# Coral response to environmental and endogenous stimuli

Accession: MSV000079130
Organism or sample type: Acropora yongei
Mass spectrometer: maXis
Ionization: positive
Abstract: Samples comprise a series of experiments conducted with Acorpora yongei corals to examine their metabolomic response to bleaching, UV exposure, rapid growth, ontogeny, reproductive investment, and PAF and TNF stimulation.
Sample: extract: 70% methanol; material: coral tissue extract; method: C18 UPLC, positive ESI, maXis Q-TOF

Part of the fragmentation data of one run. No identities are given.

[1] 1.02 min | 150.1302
m/z (Th) = 93.070; 100.958; 116.933; 120.082; 122.096; 134.098; 134.942; 135.106; 136.109; 137.976; 138.958; 141.023; 148.115; 150.130
rel_int = 0.14; 0.15; 0.16; 0.29; 0.14; 0.50; 0.27; 1.00; 0.17; 0.14; 0.20; 0.16; 0.15; 0.31

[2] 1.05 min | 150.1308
m/z (Th) = 104.053; 116.937; 119.073; 120.082; 120.935; 121.075; 122.948; 134.100; 134.944; 135.105; 136.107; 138.962; 150.133
rel_int = 0.16; 0.11; 0.12; 0.08; 0.05; 0.14; 0.17; 0.57; 0.14; 1.00; 0.18; 0.22; 0.16

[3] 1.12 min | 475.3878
m/z (Th) = 149.045; 150.046; 167.056; 200.064; 207.070; 210.067; 223.065; 224.064; 302.063; 313.822; 327.887; 342.873; 348.809; 473.324
rel_int = 0.29; 0.20; 0.23; 0.33; 0.76; 0.21; 1.00; 0.30; 0.22; 0.23; 0.22; 0.22; 0.21; 0.39

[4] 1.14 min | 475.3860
m/z (Th) = 133.052; 149.046; 200.059; 207.068; 209.067; 223.064; 225.084; 267.166; 321.204; 327.999; 381.860; 388.018; 455.354; 473.321
rel_int = 0.31; 0.38; 0.21; 0.91; 0.20; 1.00; 0.31; 0.15; 0.21; 0.18; 0.16; 0.17; 0.18; 0.47

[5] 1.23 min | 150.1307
m/z (Th) = 94.065; 104.055; 105.054; 106.064; 110.063; 115.060; 116.932; 119.076; 120.082; 134.097; 134.941; 135.105; 136.111; 150.128
rel_int = 0.16; 0.16; 0.12; 0.12; 0.13; 0.14; 0.13; 0.17; 0.26; 0.63; 0.13; 1.00; 0.21; 0.17

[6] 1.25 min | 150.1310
m/z (Th) = 91.072; 106.011; 116.934; 116.968; 120.081; 122.021; 122.103; 128.958; 134.097; 135.106; 136.105
rel_int = 0.10; 0.14; 0.10; 0.14; 0.18; 0.09; 0.06; 0.09; 0.32; 1.00; 0.11

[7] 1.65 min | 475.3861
m/z (Th) = 133.050; 149.046; 150.041; 167.056; 200.062; 201.061; 207.070; 208.072; 223.065; 224.070; 225.079; 239.095; 384.833; 473.320
rel_int = 0.24; 0.53; 0.21; 0.34; 0.23; 0.17; 1.00; 0.43; 0.63; 0.20; 0.21; 0.16; 0.16; 0.31

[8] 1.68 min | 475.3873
m/z (Th) = 133.051; 149.051; 200.064; 207.069; 208.070; 209.071; 223.062; 224.062; 225.057; 226.079; 239.061; 301.130; 337.206; 473.316
rel_int = 0.24; 0.29; 0.29; 1.00; 0.26; 0.27; 0.94; 0.23; 0.45; 0.25; 0.17; 0.17; 0.17; 0.40

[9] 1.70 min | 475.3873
m/z (Th) = 149.048; 200.064; 201.065; 202.071; 207.072; 223.067; 224.066; 251.095; 269.121; 283.922; 303.088; 384.896; 418.839; 473.317
rel_int = 0.22; 0.25; 0.20; 0.14; 1.00; 0.78; 0.42; 0.13; 0.13; 0.14; 0.16; 0.13; 0.14; 0.43

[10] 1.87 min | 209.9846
m/z (Th) = 88.954; 98.956; 106.964; 115.970; 124.975; 127.936; 131.021; 133.980; 140.962; 142.988; 145.952; 150.956; 158.970; 176.984
rel_int = 0.31; 0.17; 0.27; 0.45; 0.42; 0.14; 0.15; 1.00; 0.27; 0.34; 0.15; 0.15; 0.24; 0.32

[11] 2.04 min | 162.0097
m/z (Th) = 88.955; 97.961; 106.966; 115.969; 116.932; 116.966; 124.977; 133.979; 134.944; 142.986; 147.962; 152.953; 154.961; 156.961
rel_int = 0.59; 0.62; 0.39; 0.21; 0.71; 0.20; 0.63; 1.00; 0.30; 0.36; 0.21; 0.25; 0.28; 0.32

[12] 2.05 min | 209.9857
m/z (Th) = 88.955; 97.959; 107.962; 115.969; 118.934; 120.088; 124.975; 133.979; 134.941; 142.986; 144.961; 163.957; 176.983; 187.007
rel_int = 0.44; 0.96; 0.16; 0.49; 0.21; 0.20; 0.36; 1.00; 0.41; 0.18; 0.17; 0.19; 0.24; 0.17

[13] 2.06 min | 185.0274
m/z (Th) = 88.956; 97.960; 98.962; 106.963; 116.933; 124.974; 133.978; 134.940; 136.947; 140.966; 142.987; 143.992; 156.961; 157.949
rel_int = 0.57; 0.47; 0.18; 0.56; 0.31; 0.37; 1.00; 0.42; 0.19; 0.30; 0.21; 0.20; 0.22; 0.19

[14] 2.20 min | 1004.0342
m/z (Th) = 652.834; 705.408; 722.209; 850.806; 898.553; 919.348; 921.999; 926.858; 943.996; 944.985; 945.099; 945.972; 946.007; 946.893
rel_int = 0.09; 0.18; 0.11; 0.11; 0.08; 0.06; 0.08; 0.09; 1.00; 0.17; 0.10; 0.09; 0.09; 0.10

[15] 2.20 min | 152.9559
m/z (Th) = 97.963; 106.004; 116.933; 117.958; 118.924; 124.987; 134.006; 134.942; 135.939; 136.099; 136.938; 137.108; 151.131
rel_int = 0.17; 0.17; 1.00; 0.05; 0.18; 0.19; 0.12; 0.49; 0.09; 0.16; 0.20; 0.17; 0.18

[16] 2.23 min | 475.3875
m/z (Th) = 133.052; 149.044; 200.063; 202.061; 207.069; 208.071; 223.064; 225.077; 226.093; 261.909; 318.926; 376.856; 380.411; 473.323
rel_int = 0.20; 0.53; 0.13; 0.15; 1.00; 0.18; 0.56; 0.21; 0.14; 0.14; 0.14; 0.13; 0.13; 0.20

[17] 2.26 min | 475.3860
m/z (Th) = 133.052; 134.051; 149.046; 150.050; 200.062; 202.062; 207.068; 223.065; 224.070; 225.075; 330.910; 336.885; 416.862; 473.319
rel_int = 0.34; 0.18; 0.43; 0.16; 0.22; 0.20; 1.00; 0.68; 0.17; 0.17; 0.17; 0.15; 0.15; 0.30

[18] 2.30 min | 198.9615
m/z (Th) = 116.933; 118.950; 120.953; 122.950; 138.954; 139.955; 140.960; 148.979; 150.956; 156.963; 158.972; 174.974; 176.982; 188.925
rel_int = 0.24; 0.22; 0.32; 1.00; 0.85; 0.21; 0.86; 0.39; 0.22; 0.70; 0.49; 0.40; 0.64; 0.21

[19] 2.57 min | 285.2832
m/z (Th) = 106.970; 119.037; 136.063; 150.942; 189.936; 191.944; 195.943; 196.947; 224.922; 226.912; 229.925; 230.931; 247.914; 269.929
rel_int = 0.21; 0.34; 1.00; 0.22; 0.22; 0.20; 0.23; 0.21; 0.19; 0.21; 0.26; 0.20; 0.22; 0.26

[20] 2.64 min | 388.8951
m/z (Th) = 134.944; 149.024; 207.910; 215.942; 230.967; 235.905; 258.876; 260.915; 276.890; 282.891; 295.201; 308.849; 312.842; 352.869
rel_int = 0.16; 1.00; 0.20; 0.17; 0.21; 0.16; 0.20; 0.19; 0.27; 0.16; 0.28; 0.18; 0.17; 0.24

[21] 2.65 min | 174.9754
m/z (Th) = 98.982; 120.945; 122.950; 124.974; 138.952; 140.962; 142.989; 152.954; 155.962; 156.964; 157.007; 158.973; 168.968; 174.974
rel_int = 0.15; 0.27; 0.27; 0.19; 0.65; 0.43; 0.23; 0.24; 0.17; 0.58; 0.16; 0.42; 0.16; 1.00

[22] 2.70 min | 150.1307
m/z (Th) = 90.979; 103.052; 116.933; 120.084; 121.086; 122.102; 124.971; 128.990; 134.098; 134.944; 135.105; 136.108; 148.119
rel_int = 0.16; 0.13; 0.14; 0.28; 0.13; 0.16; 0.07; 0.16; 0.62; 0.12; 1.00; 0.44; 0.13

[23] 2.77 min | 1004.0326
m/z (Th) = 192.954; 301.113; 630.938; 733.874; 754.690; 784.485; 824.205; 849.240; 876.152; 943.985; 944.094; 944.986; 945.036; 946.002
rel_int = 0.13; 0.16; 0.23; 0.14; 0.16; 0.22; 0.13; 0.16; 0.19; 1.00; 0.26; 0.51; 0.40; 0.14

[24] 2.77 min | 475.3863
m/z (Th) = 133.055; 149.047; 151.045; 167.053; 172.015; 207.070; 223.064; 225.064; 246.088; 281.975; 289.950; 341.809; 406.866; 473.318
rel_int = 0.26; 0.32; 0.17; 0.29; 0.19; 0.90; 1.00; 0.39; 0.17; 0.16; 0.17; 0.16; 0.18; 0.21

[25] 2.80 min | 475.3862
m/z (Th) = 133.054; 136.062; 149.047; 167.061; 200.062; 207.069; 208.070; 223.065; 236.946; 292.831; 336.261; 337.222; 353.868; 473.319
rel_int = 0.34; 0.27; 0.42; 0.19; 0.46; 1.00; 0.25; 0.41; 0.16; 0.19; 0.17; 0.18; 0.18; 0.40

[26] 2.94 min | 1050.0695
m/z (Th) = 129.055; 130.056; 135.051; 481.200; 754.727; 796.632; 886.709; 904.673; 922.018; 925.751; 931.202; 943.987; 945.577; 1026.016
rel_int = 1.00; 0.15; 0.20; 0.13; 0.14; 0.20; 0.08; 0.12; 0.13; 0.12; 0.13; 0.11; 0.10; 0.14

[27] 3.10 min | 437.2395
m/z (Th) = 129.108; 219.060; 255.873; 279.890; 293.178; 300.940; 322.976; 323.882; 336.155; 343.895; 366.867; 396.488; 409.218; 437.234
rel_int = 0.23; 0.19; 0.21; 0.20; 0.19; 0.19; 0.22; 0.22; 0.23; 0.23; 0.21; 0.26; 0.21; 1.00

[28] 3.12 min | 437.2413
m/z (Th) = 110.071; 232.937; 238.047; 245.114; 256.906; 267.098; 286.918; 290.893; 302.337; 308.930; 320.984; 342.954; 343.850; 437.237
rel_int = 0.17; 0.17; 0.17; 0.17; 0.19; 0.15; 0.18; 0.19; 0.15; 0.18; 0.14; 0.17; 0.19; 1.00

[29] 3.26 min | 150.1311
m/z (Th) = 77.996; 92.059; 108.083; 110.973; 120.081; 121.087; 127.975; 134.099; 134.832; 134.941; 135.105; 136.105; 137.117; 150.130
rel_int = 0.06; 0.07; 0.06; 0.05; 0.24; 0.06; 0.07; 0.53; 0.06; 0.06; 1.00; 0.08; 0.05; 0.12

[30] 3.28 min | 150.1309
m/z (Th) = 106.002; 106.065; 107.069; 116.929; 118.067; 119.071; 120.082; 122.103; 122.957; 134.097; 134.953; 135.106; 136.111; 150.131
rel_int = 0.13; 0.12; 0.12; 0.12; 0.12; 0.15; 0.38; 0.31; 0.12; 0.81; 0.14; 1.00; 0.18; 0.15
